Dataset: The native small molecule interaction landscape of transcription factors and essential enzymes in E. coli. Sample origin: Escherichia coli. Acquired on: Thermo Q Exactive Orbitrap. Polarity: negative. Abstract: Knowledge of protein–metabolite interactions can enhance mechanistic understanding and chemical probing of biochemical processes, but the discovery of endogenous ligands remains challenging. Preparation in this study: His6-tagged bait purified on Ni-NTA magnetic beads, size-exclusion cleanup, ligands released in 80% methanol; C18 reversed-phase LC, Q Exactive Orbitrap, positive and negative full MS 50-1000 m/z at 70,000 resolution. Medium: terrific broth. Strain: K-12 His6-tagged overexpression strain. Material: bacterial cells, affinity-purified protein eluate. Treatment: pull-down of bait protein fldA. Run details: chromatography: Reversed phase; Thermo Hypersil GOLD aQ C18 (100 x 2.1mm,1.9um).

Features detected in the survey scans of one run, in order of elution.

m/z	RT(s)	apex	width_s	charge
492.808	157	1.4e4	59	-
282.947	157	1.3e4	19	-
284.898	157	1.3e4	40	-
116.894	157	9.2e3	9	-
452.816	158	1.9e4	78	-
132.995	158	9.5e3	15	-
134.046	160	1.3e4	5	-
247.082	160	1.0e4	6	-
426.837	160	1.0e4	17	-
172.974	160	9.9e3	13	-
201.149	161	1.4e4	101	-
143.914	161	1.2e4	41	-
116.938	161	1.2e4	10	-
134.060	161	9.9e3	8	-
270.215	162	1.5e4	91	-
116.024	162	1.3e4	54	-
191.070	162	1.2e4	50	-
453.814	162	9.7e3	23	-
129.029	165	1.1e4	9	-
214.189	166	1.1e4	9	-
144.054	166	1.0e4	17	-
125.899	167	1.9e4	32	-
134.046	167	1.6e4	8	-
297.134	167	1.2e4	10	-
456.803	167	1.1e4	36	-
405.285	167	9.3e3	12	-
186.157	170	1.4e4	63	-
178.071	171	4.4e4	80	-
224.077	171	4.2e4	48	-
125.898	173	1.8e4	12	-
196.024	174	1.4e4	10	-
245.191	175	1.1e4	15	-
204.087	176	1.4e4	36	-
134.060	176	1.2e4	5	-
239.201	176	1.1e4	30	-
132.065	178	1.1e4	27	-
114.055	179	3.1e4	346	-
355.340	179	1.5e4	71	-
143.914	179	1.3e4	22	-
145.040	179	1.1e4	6	-
180.988	182	1.7e4	133	-
239.059	182	1.4e4	44	-
271.228	182	1.3e4	44	-
214.188	182	1.1e4	8	-
242.212	182	1.1e4	50	-
127.014	183	1.7e4	129	-
117.045	183	1.4e4	65	-
161.063	183	1.3e4	26	-
265.144	183	1.2e4	21	-
129.029	183	1.0e4	15	-
401.327	184	2.4e4	299	-
215.164	184	1.9e4	114	-
153.966	184	1.5e4	26	-
186.121	184	1.2e4	40	-
251.128	184	1.1e4	18	-
144.054	185	1.8e4	18	-
168.910	185	1.4e4	58	-
249.097	185	1.4e4	17	-
201.095	187	5.6e4	32	-
269.077	187	4.0e4	14	-
125.899	187	3.8e4	15	-
300.018	187	2.3e4	31	-
261.098	187	2.0e4	59	-
210.040	187	1.7e4	33	-
226.108	187	1.6e4	54	-
169.069	187	1.6e4	62	-
197.902	187	1.4e4	22	-
181.013	187	1.4e4	13	-
157.013	187	1.2e4	33	-
197.044	187	1.0e4	12	-
215.111	188	4.3e4	41	-
148.039	188	1.2e4	14	-
116.024	189	1.5e4	9	-
221.117	191	1.1e4	6	-
247.170	192	2.0e4	135	-
402.006	192	1.4e4	18	-
141.029	192	1.4e4	103	-
154.013	193	1.3e4	20	-
186.084	193	1.2e4	15	-
159.083	193	1.0e4	12	-
1381.968	194	1.4e4	85	-
188.100	196	1.5e4	101	-
269.175	196	1.2e4	8	-
125.899	197	4.1e4	9	-
240.124	197	1.5e4	17	-
192.066	197	1.5e4	23	-
211.170	197	1.4e4	96	-
242.103	200	2.0e4	90	-
255.160	200	1.6e4	106	-
297.959	200	1.6e4	49	-
258.134	201	2.0e4	31	-
237.087	201	1.8e4	9	-
174.961	201	1.3e4	6	-
144.054	202	1.5e4	20	-
314.033	202	1.5e4	17	-
109.039	203	1.7e4	143	-
137.096	203	1.5e4	63	-
165.003	203	1.4e4	35	-
223.097	203	1.4e4	12	-
301.165	203	1.2e4	13	-
